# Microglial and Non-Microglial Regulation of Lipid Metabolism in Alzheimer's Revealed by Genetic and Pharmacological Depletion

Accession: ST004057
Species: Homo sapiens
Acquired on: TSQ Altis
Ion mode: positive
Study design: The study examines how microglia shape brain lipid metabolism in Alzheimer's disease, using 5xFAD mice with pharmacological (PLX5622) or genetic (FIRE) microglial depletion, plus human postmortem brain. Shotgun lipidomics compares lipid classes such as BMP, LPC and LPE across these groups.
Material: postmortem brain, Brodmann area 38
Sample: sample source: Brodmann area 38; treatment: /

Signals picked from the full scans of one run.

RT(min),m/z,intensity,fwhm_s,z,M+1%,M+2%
0.50,843.1,2.5e5,7,-,-,-
0.52,623.6,3.7e5,17,-,-,-
0.52,836.2,3.5e5,13,-,-,-
0.52,508.7,2.9e5,7,-,-,-
0.52,746.2,2.8e5,11,-,-,-
0.52,990.9,2.5e5,9,-,-,-
0.52,996.4,2.5e5,8,-,-,-
0.53,552.3,3.7e5,13,-,-,-
0.53,533.3,3.5e5,27,-,-,-
0.53,983.0,2.5e5,12,-,-,-
0.53,992.5,2.4e5,19,-,-,-
0.53,998.4,2.0e5,7,-,-,-
0.55,858.6,3.8e5,27,-,-,-
0.55,868.2,3.6e5,15,-,-,-
0.55,834.2,3.6e5,8,-,-,-
0.55,566.7,3.2e5,7,-,-,-
0.55,985.8,3.0e5,17,-,-,-
0.55,891.1,2.9e5,24,-,-,-
0.55,851.2,2.9e5,7,-,-,-
0.55,533.9,2.9e5,12,-,-,-
0.55,925.8,2.8e5,22,-,-,-
0.55,960.4,2.7e5,9,-,-,-
0.55,904.2,2.6e5,10,-,-,-
0.55,513.3,2.4e5,17,-,-,-
0.55,964.1,2.3e5,4,-,-,-
0.57,870.5,3.5e5,41,-,-,-
0.57,993.4,3.1e5,25,-,-,-
0.57,916.9,2.8e5,23,-,-,-
0.57,980.5,2.8e5,8,-,-,-
0.57,584.6,2.8e5,7,-,-,-
0.57,531.1,2.8e5,30,-,-,-
0.57,900.9,2.6e5,7,-,-,-
0.58,959.0,3.1e5,25,-,-,-
0.58,937.7,3.1e5,25,1,89,-
0.58,951.3,2.7e5,9,-,-,-
0.58,977.1,2.3e5,6,-,-,-
0.60,811.0,3.6e5,14,-,-,-
0.60,970.0,3.2e5,8,-,-,-
0.60,721.1,3.2e5,8,-,-,-
0.60,954.4,2.7e5,19,-,-,-
0.60,522.2,2.1e5,21,-,-,-
0.62,958.5,3.7e5,15,1,95,-
0.62,618.8,3.7e5,16,-,-,-
0.62,915.3,3.5e5,11,-,-,-
0.62,841.9,3.4e5,14,-,-,-
0.62,822.9,3.3e5,17,-,-,-
0.62,872.9,2.9e5,8,-,-,-
0.62,935.5,2.8e5,36,-,-,-
0.62,926.7,2.5e5,14,-,-,-
0.63,580.0,3.5e5,32,-,-,-
0.63,550.0,3.3e5,12,-,-,-
0.63,894.0,3.2e5,9,-,-,-
0.63,943.1,3.2e5,277,-,-,-
0.63,886.1,2.8e5,18,-,-,-
0.63,875.0,2.7e5,14,-,-,-
0.63,998.9,2.7e5,17,-,-,-
0.63,950.5,2.6e5,7,-,-,-
0.63,933.0,2.5e5,12,-,-,-
0.63,888.0,2.1e5,9,-,-,-
0.65,832.2,3.6e5,6,-,-,-
0.65,547.8,3.6e5,10,-,-,-
0.65,962.7,3.5e5,293,1,85,-
0.65,961.5,3.3e5,12,1,96,-
0.65,922.0,3.3e5,23,-,-,-
0.65,948.6,2.0e5,5,-,-,-
0.67,833.4,3.6e5,10,-,-,-
0.67,965.7,3.6e5,285,-,-,-
0.67,918.4,3.4e5,26,-,-,-
0.67,562.6,3.4e5,15,-,-,-
0.67,572.0,3.3e5,9,-,-,-
0.67,896.1,3.3e5,18,-,-,-
0.67,905.8,3.2e5,9,-,-,-
0.67,985.1,3.1e5,13,-,-,-
0.67,987.0,3.0e5,30,1,96,-
0.67,939.3,2.9e5,272,-,-,-
0.68,878.6,3.7e5,281,-,-,-
0.68,825.4,3.0e5,8,-,-,-
0.68,951.8,2.9e5,18,-,-,-
0.70,972.8,3.5e5,9,-,-,-
0.70,872.6,3.4e5,279,-,-,-
0.70,979.0,3.3e5,16,-,-,-
0.70,936.9,3.0e5,30,-,-,-
0.72,804.9,3.7e5,11,-,-,-
0.72,851.2,3.0e5,7,1,86,-
0.72,908.9,2.8e5,9,-,-,-
0.72,990.3,2.6e5,16,-,-,-
0.73,829.3,3.6e5,16,-,-,-
0.73,861.1,3.4e5,9,-,-,-
0.73,887.5,3.0e5,14,-,-,-
0.73,543.4,2.6e5,8,-,-,-
0.73,511.0,2.3e5,39,-,-,-
0.75,534.8,3.3e5,14,-,-,-
0.75,981.0,3.3e5,38,-,-,-
0.75,996.3,3.1e5,11,-,-,-
0.75,958.0,3.0e5,41,-,-,-
0.75,967.6,2.8e5,23,-,-,-
0.77,564.1,3.7e5,19,-,-,-
0.77,938.4,3.1e5,9,-,-,-
0.77,988.5,3.0e5,14,1,97,-
0.77,908.2,2.9e5,19,-,-,-
0.77,540.7,2.7e5,16,-,-,-
0.77,546.5,2.7e5,7,-,-,-
0.78,548.3,3.7e5,18,-,-,-
0.78,997.3,3.3e5,8,-,-,-
0.78,952.3,3.3e5,16,-,-,-
0.78,882.4,3.1e5,7,-,-,-
0.78,911.0,2.7e5,8,-,-,-
0.78,919.1,2.7e5,9,-,-,-
0.78,950.9,2.4e5,12,-,-,-
0.78,927.0,2.2e5,10,-,-,-
0.80,917.6,3.6e5,292,-,-,-
0.80,580.5,3.6e5,15,-,-,-
0.80,830.8,3.5e5,7,-,-,-
0.80,871.1,3.5e5,15,-,-,-
0.82,869.5,3.8e5,50,-,-,-
0.82,961.8,3.7e5,266,-,-,-
0.82,895.8,3.4e5,5,-,-,-
0.82,532.0,3.1e5,9,-,-,-
0.82,648.3,3.0e5,18,-,-,-
0.82,855.9,2.5e5,258,-,-,-
0.82,967.3,2.3e5,11,-,-,-
0.83,857.3,3.8e5,261,-,-,-
0.83,707.2,3.6e5,8,-,-,-
0.83,966.9,3.3e5,299,-,-,-
0.83,864.4,3.2e5,260,-,-,-
0.83,968.6,3.1e5,17,-,-,-
0.85,921.3,3.7e5,10,-,-,-
0.85,552.0,3.5e5,14,-,-,-
0.85,506.8,3.4e5,14,-,-,-
0.85,893.0,3.4e5,4,-,-,-
0.85,866.3,2.9e5,12,-,-,-
0.85,926.1,2.9e5,271,-,-,-
0.85,975.0,2.7e5,13,-,-,-
0.85,558.1,2.3e5,11,-,-,-
0.87,602.6,3.8e5,6,-,-,-
0.87,726.2,3.6e5,19,-,-,-
0.87,581.9,3.5e5,9,-,-,-
0.87,964.3,3.4e5,20,-,-,-
0.87,574.2,3.4e5,7,-,-,-
0.87,992.9,3.2e5,258,-,-,-
0.87,563.8,3.1e5,9,-,-,-
0.87,534.2,2.9e5,23,-,-,-
0.89,746.2,3.7e5,260,-,-,-
0.89,544.1,3.5e5,16,-,-,-
0.89,877.0,3.4e5,258,-,-,-
0.89,530.1,3.4e5,11,-,-,-
0.89,560.2,3.2e5,40,-,-,-
0.89,583.9,3.1e5,21,-,-,-
0.89,543.0,2.9e5,8,-,-,-
0.89,956.0,2.7e5,8,-,-,-
0.89,961.4,2.5e5,250,-,-,-
0.90,974.3,3.5e5,278,-,-,-
0.90,823.2,3.4e5,260,-,-,-
0.90,880.0,3.3e5,16,-,-,-
0.90,998.5,3.3e5,260,-,-,-
0.90,972.8,3.2e5,257,-,-,-
0.90,599.8,2.4e5,9,-,-,-
0.92,573.6,3.7e5,5,-,-,-
0.92,940.6,3.5e5,252,-,-,-
0.92,901.1,3.5e5,20,-,-,-
0.92,826.9,3.3e5,24,-,-,-
0.92,542.1,3.1e5,19,-,-,-
0.92,845.4,3.1e5,12,-,-,-
0.92,881.4,3.0e5,267,-,-,-
0.92,925.4,2.9e5,271,-,-,-
0.92,970.0,2.9e5,250,-,-,-
0.94,896.2,3.7e5,251,-,-,-
0.94,994.3,3.5e5,305,-,-,-
0.94,924.0,3.4e5,269,-,-,-
0.94,511.0,3.4e5,7,-,-,-
0.94,904.3,3.3e5,9,-,-,-
0.94,973.4,3.2e5,266,-,-,-
0.94,532.4,3.1e5,8,-,-,-
0.94,918.7,2.9e5,257,-,-,-
0.94,528.0,2.7e5,18,-,-,-
0.95,555.6,3.8e5,8,-,-,-
0.95,978.6,3.8e5,279,-,-,-
0.95,842.0,3.5e5,248,-,-,-
0.95,906.8,3.2e5,271,-,-,-
0.95,533.4,3.2e5,12,-,-,-
0.95,869.0,3.0e5,249,-,-,-
0.95,873.2,2.7e5,15,-,-,-
0.95,554.1,2.6e5,6,-,-,-
0.97,993.8,3.7e5,285,1,83,-
0.97,556.1,3.6e5,50,-,-,-
0.97,996.5,3.3e5,249,-,-,-
0.97,987.2,3.3e5,257,-,-,-
0.97,905.9,3.0e5,247,-,-,-
0.97,882.3,2.6e5,250,-,-,-
0.97,976.8,2.3e5,249,-,-,-
0.99,979.0,3.8e5,253,-,-,-
0.99,547.7,3.8e5,5,-,-,-
0.99,707.0,3.7e5,299,-,-,-
0.99,935.3,3.6e5,250,1,86,-
0.99,937.4,3.0e5,263,-,-,-
0.99,507.1,2.9e5,13,-,-,-
1.00,890.7,3.8e5,254,-,-,-
1.00,868.3,3.7e5,262,-,-,-
1.00,960.7,3.4e5,267,-,-,-
1.00,628.0,3.2e5,248,-,-,-
